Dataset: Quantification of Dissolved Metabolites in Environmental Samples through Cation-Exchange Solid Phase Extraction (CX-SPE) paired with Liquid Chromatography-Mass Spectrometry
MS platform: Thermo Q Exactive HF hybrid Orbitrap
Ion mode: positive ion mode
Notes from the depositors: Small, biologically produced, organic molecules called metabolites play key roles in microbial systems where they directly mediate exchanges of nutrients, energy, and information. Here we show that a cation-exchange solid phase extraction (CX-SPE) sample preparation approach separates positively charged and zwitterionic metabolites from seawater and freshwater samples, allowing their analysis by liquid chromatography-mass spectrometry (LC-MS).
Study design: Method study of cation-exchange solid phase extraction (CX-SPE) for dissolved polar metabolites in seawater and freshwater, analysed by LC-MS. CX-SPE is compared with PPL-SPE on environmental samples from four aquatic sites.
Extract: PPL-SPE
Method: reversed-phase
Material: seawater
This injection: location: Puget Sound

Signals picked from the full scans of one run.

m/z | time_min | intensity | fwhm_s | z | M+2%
232.191 | 7.98 | 7.0e4 | 10 | - | -
219.175 | 7.99 | 2.7e5 | 3 | 1 | -
194.118 | 7.99 | 1.8e5 | 705 | - | -
192.565 | 8.00 | 1.4e5 | 4 | - | -
245.079 | 8.01 | 2.8e5 | 4 | 1 | -
190.050 | 8.01 | 1.5e5 | 10 | - | -
421.049 | 8.01 | 1.2e5 | 9 | - | -
268.155 | 8.02 | 1.3e5 | 5 | - | -
179.107 | 8.02 | 8.3e4 | 14 | - | -
319.133 | 8.02 | 7.2e4 | 5 | - | -
227.164 | 8.03 | 8.4e4 | 3 | - | -
125.038 | 8.04 | 1.6e5 | 481 | - | -
222.536 | 8.04 | 6.0e4 | 8 | - | -
111.021 | 8.05 | 3.4e5 | 10 | - | -
102.041 | 8.05 | 7.3e4 | 6 | - | -
102.092 | 8.06 | 1.8e5 | 5 | - | -
215.164 | 8.06 | 9.0e4 | 4 | - | -
227.203 | 8.06 | 6.2e4 | 12 | - | -
252.244 | 8.07 | 1.4e5 | 11 | - | -
191.107 | 8.07 | 7.4e4 | 6 | - | -
155.991 | 8.07 | 6.4e4 | 362 | - | -
156.984 | 8.07 | 4.0e5 | 398 | - | -
331.191 | 8.08 | 7.9e4 | 5 | - | -
478.151 | 8.08 | 9.2e4 | 3 | - | -
102.092 | 8.09 | 1.8e5 | 2 | - | -
159.149 | 8.10 | 1.5e5 | 4 | - | -
225.091 | 8.11 | 1.1e5 | 10 | - | -
216.196 | 8.11 | 7.9e4 | 3 | - | -
221.151 | 8.11 | 1.1e5 | 3 | - | -
267.102 | 8.11 | 6.3e4 | 3 | - | -
244.227 | 8.12 | 1.0e5 | 3 | - | -
230.118 | 8.13 | 8.2e4 | 4 | - | -
209.077 | 8.13 | 1.2e5 | 9 | - | -
284.128 | 8.13 | 8.7e4 | 13 | - | -
336.160 | 8.14 | 6.6e4 | 6 | - | -
223.163 | 8.15 | 1.0e5 | 40 | - | -
315.149 | 8.15 | 9.2e4 | 7 | - | -
181.090 | 8.16 | 1.6e5 | 37 | - | -
114.039 | 8.19 | 7.4e4 | 62 | - | -
102.092 | 8.20 | 1.9e5 | 6 | - | -
102.533 | 8.22 | 4.4e5 | 498 | - | -
267.207 | 8.23 | 6.9e4 | 15 | - | -
225.149 | 8.23 | 3.2e5 | 3 | 1 | -
184.003 | 8.23 | 1.3e5 | 383 | - | -
167.999 | 8.23 | 9.0e4 | 403 | - | -
111.021 | 8.24 | 3.5e5 | 13 | - | -
209.077 | 8.24 | 1.3e5 | 11 | - | -
264.233 | 8.25 | 2.1e5 | 3 | 1 | -
142.034 | 8.25 | 1.5e5 | 164 | - | -
219.175 | 8.25 | 1.3e5 | 4 | - | -
183.140 | 8.26 | 7.1e4 | 24 | - | -
448.249 | 8.27 | 8.5e4 | 4 | 1 | -
318.192 | 8.27 | 8.1e4 | 4 | - | -
277.180 | 8.28 | 6.2e4 | 6 | - | -
319.133 | 8.29 | 3.1e5 | 4 | - | -
371.233 | 8.29 | 9.0e4 | 5 | - | -
421.049 | 8.30 | 6.5e4 | 6 | - | -
470.233 | 8.30 | 6.4e4 | 6 | - | -
102.092 | 8.31 | 1.8e5 | 14 | - | -
257.169 | 8.32 | 1.1e5 | 15 | - | -
460.195 | 8.32 | 9.3e4 | 9 | - | -
94.546 | 8.34 | 1.0e5 | 12 | - | -
350.175 | 8.34 | 6.8e4 | 5 | - | -
275.165 | 8.36 | 1.6e5 | 6 | - | -
195.138 | 8.36 | 8.6e4 | 7 | - | -
318.192 | 8.36 | 6.7e4 | 4 | - | -
341.244 | 8.36 | 6.5e4 | 9 | - | -
420.166 | 8.38 | 1.6e5 | 5 | 1 | -
252.244 | 8.38 | 1.3e5 | 11 | - | -
412.068 | 8.38 | 1.1e5 | 5 | 1 | -
397.090 | 8.38 | 7.7e4 | 5 | 1 | -
342.134 | 8.38 | 6.2e4 | 4 | - | -
392.135 | 8.38 | 2.4e5 | 5 | 1 | -
182.033 | 8.39 | 7.3e4 | 287 | - | -
237.091 | 8.39 | 6.9e4 | 6 | - | -
278.248 | 8.40 | 6.6e4 | 3 | - | -
279.094 | 8.42 | 1.6e5 | 3 | 1 | -
263.128 | 8.42 | 6.3e4 | 4 | - | -
273.254 | 8.43 | 3.4e5 | 8 | - | -
442.202 | 8.44 | 6.7e4 | 4 | 1 | -
211.169 | 8.44 | 1.2e5 | 9 | - | -
191.143 | 8.45 | 9.6e4 | 3 | - | -
102.092 | 8.46 | 1.9e5 | 5 | - | -
274.257 | 8.46 | 6.1e4 | 9 | - | -
179.143 | 8.46 | 1.1e5 | 3 | - | -
250.178 | 8.47 | 3.0e5 | 9 | - | -
193.159 | 8.47 | 1.1e5 | 9 | - | -
175.148 | 8.47 | 6.9e4 | 9 | - | -
354.170 | 8.47 | 6.8e4 | 4 | 1 | -
209.154 | 8.47 | 6.8e4 | 7 | - | -
319.133 | 8.48 | 1.1e5 | 5 | 1 | -
94.547 | 8.48 | 7.6e4 | 7 | - | -
98.995 | 8.49 | 1.1e5 | 460 | - | -
470.233 | 8.49 | 8.5e4 | 5 | 1 | -
212.201 | 8.49 | 9.4e4 | 3 | - | -
209.077 | 8.51 | 1.1e5 | 11 | - | -
331.133 | 8.51 | 1.1e5 | 4 | - | -
172.170 | 8.53 | 4.1e5 | 3 | 1 | -
278.011 | 8.55 | 1.9e5 | 8 | 1 | -
199.169 | 8.55 | 8.2e4 | 5 | - | -
